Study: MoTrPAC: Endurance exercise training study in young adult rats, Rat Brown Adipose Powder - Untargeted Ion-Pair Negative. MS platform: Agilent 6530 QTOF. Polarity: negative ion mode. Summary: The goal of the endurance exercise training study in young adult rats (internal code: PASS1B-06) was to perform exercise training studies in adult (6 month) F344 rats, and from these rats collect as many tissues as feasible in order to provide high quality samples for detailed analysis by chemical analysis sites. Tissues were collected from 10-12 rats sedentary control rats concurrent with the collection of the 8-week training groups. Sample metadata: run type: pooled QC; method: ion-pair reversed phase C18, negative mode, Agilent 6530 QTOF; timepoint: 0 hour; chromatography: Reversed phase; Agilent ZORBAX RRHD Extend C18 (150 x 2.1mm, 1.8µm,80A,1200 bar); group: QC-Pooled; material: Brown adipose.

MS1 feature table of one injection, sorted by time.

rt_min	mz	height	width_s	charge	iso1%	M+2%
8.58	1118.083	2.0e3	10	-	-	-
8.58	499.990	2.0e3	9	1	42	-
8.59	510.061	6.0e3	12	-	-	-
8.59	513.036	5.9e3	13	-	-	-
8.59	813.074	3.9e3	11	1	37	-
8.59	529.004	2.7e3	14	1	27	-
8.59	453.015	2.1e3	12	-	-	-
8.59	438.128	2.1e3	5	-	-	-
8.61	1169.123	4.7e3	11	1	40	-
8.61	885.057	4.2e3	8	1	30	-
8.61	879.040	3.3e3	12	1	42	-
8.61	1011.310	3.0e3	10	1	51	-
8.61	535.019	2.5e3	13	-	-	-
8.61	532.044	2.3e3	12	-	-	-
8.63	516.011	1.0e4	17	1	18	-
8.63	970.036	2.1e3	9	-	-	-
8.63	530.959	2.0e3	13	-	-	-
8.64	600.989	3.7e3	17	1	27	-
8.64	594.972	2.5e3	20	-	-	-
8.68	219.978	4.2e3	24	-	-	-
8.68	855.226	2.3e3	8	1	37	-
8.71	130.945	4.3e3	35	-	-	-
8.71	259.022	2.6e3	9	-	-	-
8.73	786.198	4.3e3	6	1	33	-
8.74	381.010	2.5e3	27	-	-	-
8.76	299.006	3.3e3	22	-	-	-
8.76	141.017	2.6e3	24	-	-	-
8.76	685.966	2.4e3	20	1	30	-
8.79	217.003	5.9e3	25	-	-	-
8.79	225.927	4.0e3	20	-	-	-
8.79	161.914	3.9e3	24	-	-	-
8.79	330.061	2.1e3	6	-	-	-
8.81	222.952	2.3e3	15	-	-	-
8.81	379.048	2.3e3	7	-	-	-
8.83	124.985	3.2e3	23	-	-	-
8.84	143.992	3.1e3	25	-	-	-
8.84	280.159	2.7e3	22	1	27	-
8.84	383.985	2.2e3	14	-	-	-
8.99	956.180	2.9e3	6	1	43	-
8.99	326.193	2.1e3	28	-	-	-
9.01	328.045	1.0e4	6	-	-	-
9.01	602.090	9.7e3	6	1	26	-
9.01	582.191	5.0e3	6	-	-	-
9.03	980.189	5.4e3	10	1	49	28
9.03	940.199	4.9e3	5	1	33	-
9.03	657.109	3.1e3	11	-	-	-
9.03	734.068	2.7e3	11	-	-	-
9.03	671.076	2.5e3	11	-	-	-
9.04	718.149	3.5e3	7	1	44	33
9.04	651.094	3.0e3	9	1	35	-
9.04	844.360	2.5e3	8	1	55	-
9.06	1069.205	3.6e3	7	1	53	52
9.06	733.056	2.6e3	10	-	-	-
9.06	457.054	2.4e3	8	-	-	-
9.08	667.065	5.4e3	9	1	42	53
9.08	652.171	4.1e3	6	1	27	-
9.08	412.104	2.4e3	5	-	-	-
9.08	305.070	2.4e3	5	-	-	-
9.08	731.103	2.1e3	11	1	47	-
9.09	386.096	2.2e3	5	-	-	-
9.11	779.219	5.7e3	6	1	28	17
9.11	656.111	4.7e3	11	-	-	-
9.11	650.097	3.7e3	10	-	-	-
9.11	677.090	2.2e3	10	1	29	-
9.11	445.071	2.1e3	4	-	-	-
9.13	1166.275	4.8e3	6	1	49	47
9.13	576.105	4.6e3	5	-	-	-
9.13	395.088	4.4e3	5	1	23	-
9.13	1188.256	4.0e3	4	1	43	35
9.13	826.109	2.3e3	8	-	-	-
9.14	817.162	2.5e3	6	1	36	-
9.14	625.161	2.0e3	5	-	-	-
9.16	117.020	8.3e3	5	-	-	-
9.16	342.005	3.0e3	4	-	-	-
9.16	214.987	2.2e3	5	-	-	-
9.16	1003.199	2.1e3	6	-	-	-
9.16	716.175	2.1e3	6	1	47	-
9.18	338.067	4.7e3	8	-	-	-
9.18	391.048	4.3e3	6	-	-	-
9.18	223.979	2.2e3	4	-	-	-
9.18	201.997	2.1e3	5	-	-	-
9.19	194.050	3.6e3	5	-	-	-
9.19	587.079	2.7e3	3	-	-	-
9.19	376.044	2.6e3	4	-	-	-
9.21	1033.216	6.2e3	7	1	42	-
9.21	776.133	5.1e3	4	-	-	-
9.21	350.037	4.7e3	5	-	-	-
9.21	987.167	4.1e3	4	1	47	-
9.21	565.096	3.5e3	3	-	-	-
9.21	1198.201	3.3e3	4	-	-	-
9.21	798.113	3.2e3	4	-	-	-
9.21	1009.147	3.1e3	5	1	26	-
9.21	250.021	2.3e3	4	-	-	-
9.23	516.115	2.7e3	7	1	33	-
9.23	979.162	2.3e3	10	1	61	-
9.24	192.018	9.7e3	5	-	-	-
9.24	1054.675	9.7e3	4	1	17	-
9.24	1170.682	8.5e3	5	2	73	-
9.24	176.936	8.5e3	6	-	-	-
9.24	1036.161	7.8e3	4	1	30	-
9.24	949.157	7.7e3	5	-	-	-
9.24	1065.667	6.6e3	5	1	24	-
9.24	1181.672	5.6e3	5	1	37	-
9.24	854.127	5.0e3	5	2	51	-
9.24	670.049	4.8e3	7	1	26	13
9.24	960.146	4.7e3	5	2	61	-
9.24	970.636	4.6e3	5	-	-	-
9.24	923.103	4.4e3	5	-	-	-
9.24	1182.177	3.7e3	5	-	-	-
9.24	1058.149	3.4e3	5	1	26	-
9.24	536.070	3.4e3	4	-	-	-
9.24	1076.656	3.2e3	5	-	-	-
9.24	945.086	2.4e3	5	-	-	-
9.26	1092.120	7.0e3	6	1	35	17
9.26	311.977	6.5e3	7	-	-	-
9.26	403.054	5.9e3	6	-	-	-
9.26	163.937	5.6e3	8	-	-	-
9.26	881.084	5.6e3	7	1	32	-
9.26	523.013	5.4e3	7	-	-	-
9.26	768.128	4.0e3	9	1	37	26
9.26	1114.106	3.7e3	6	-	-	-
9.26	718.150	3.3e3	6	-	-	-
9.26	232.011	2.9e3	7	-	-	-
9.26	903.068	2.8e3	7	-	-	-
9.26	1192.666	2.7e3	4	1	42	-
9.26	519.042	2.7e3	5	-	-	-
9.26	120.982	2.6e3	5	-	-	-
9.26	435.055	2.5e3	12	-	-	-
9.26	730.078	2.1e3	6	-	-	-
9.26	198.919	2.1e3	7	-	-	-
9.26	1087.149	2.1e3	6	2	89	-
9.26	264.073	2.1e3	4	-	-	-
9.26	847.115	2.0e3	4	-	-	-
9.28	676.065	7.9e3	8	1	20	-
9.28	557.092	7.2e3	8	-	-	-
9.28	295.006	4.9e3	8	-	-	-
9.28	309.954	4.1e3	8	-	-	-
9.28	1120.117	4.0e3	7	1	35	-
9.28	909.083	3.5e3	8	-	-	-
9.28	181.948	3.1e3	9	-	-	-
9.28	506.043	2.6e3	7	-	-	-
9.31	1035.212	8.3e3	4	-	-	-
9.31	1057.189	5.0e3	8	-	-	-
9.31	607.058	4.8e3	4	-	-	-
9.31	189.032	3.9e3	5	-	-	-
9.31	857.067	3.7e3	6	-	-	-
9.31	1140.181	3.7e3	5	1	46	-
9.31	528.024	3.5e3	9	-	-	-
9.31	145.041	3.0e3	5	-	-	-
9.31	1068.105	2.8e3	4	-	-	-
9.31	818.095	2.3e3	4	-	-	-
9.31	761.043	2.2e3	6	-	-	-
9.33	846.158	9.4e3	4	1	28	-
9.33	396.021	7.8e3	5	-	-	-
9.33	635.121	5.3e3	6	-	-	-
9.33	420.023	3.7e3	5	-	-	-
9.33	668.012	3.3e3	5	-	-	-
9.33	1026.144	2.5e3	4	-	-	-
9.33	381.009	2.2e3	5	-	-	-
9.33	456.976	2.2e3	4	-	-	-
9.33	322.046	2.0e3	8	-	-	-
9.33	668.112	2.0e3	7	-	-	-
9.34	815.106	8.3e3	4	1	30	-
9.34	698.117	7.4e3	5	-	-	-
9.34	837.089	5.7e3	4	1	23	-
9.34	458.102	5.2e3	8	1	26	16
9.34	385.093	4.6e3	6	1	23	-
9.34	1049.140	2.9e3	4	-	-	-
9.34	904.123	2.5e3	7	1	41	-
9.34	764.145	2.3e3	6	-	-	-
9.34	951.126	2.2e3	7	-	-	-
9.36	626.052	4.7e3	6	1	26	-
9.36	689.049	3.7e3	4	-	-	-
9.36	798.061	3.4e3	6	1	34	-
9.36	911.133	3.1e3	7	1	46	-
9.36	497.022	3.0e3	5	-	-	-
9.36	528.079	2.5e3	4	-	-	-
9.36	902.183	2.1e3	10	1	38	-
9.38	587.029	8.5e3	6	1	18	-
9.38	622.068	6.4e3	6	-	-	-
9.38	423.038	4.9e3	6	1	20	-
9.38	809.101	4.8e3	6	1	40	21
9.38	422.037	3.7e3	4	-	-	-
9.38	869.124	3.1e3	4	-	-	-
9.38	408.022	3.0e3	5	-	-	-
9.38	767.144	2.8e3	7	-	-	-
9.38	745.109	2.5e3	13	-	-	-
9.39	839.093	9.5e3	7	1	28	-
9.39	133.014	8.6e3	5	-	-	-
9.39	289.018	6.3e3	5	-	-	-
9.39	861.079	3.5e3	7	1	33	-
9.39	706.003	3.3e3	6	-	-	-
9.41	1194.110	7.1e3	5	1	38	20
9.41	707.014	5.6e3	7	1	23	-
9.41	798.012	3.7e3	6	1	24	24
9.41	785.101	3.6e3	4	-	-	-
9.41	704.044	2.9e3	6	-	-	-
9.41	710.058	2.6e3	7	-	-	-
9.41	953.131	2.2e3	10	1	70	-
9.43	691.052	7.2e3	7	-	-	-
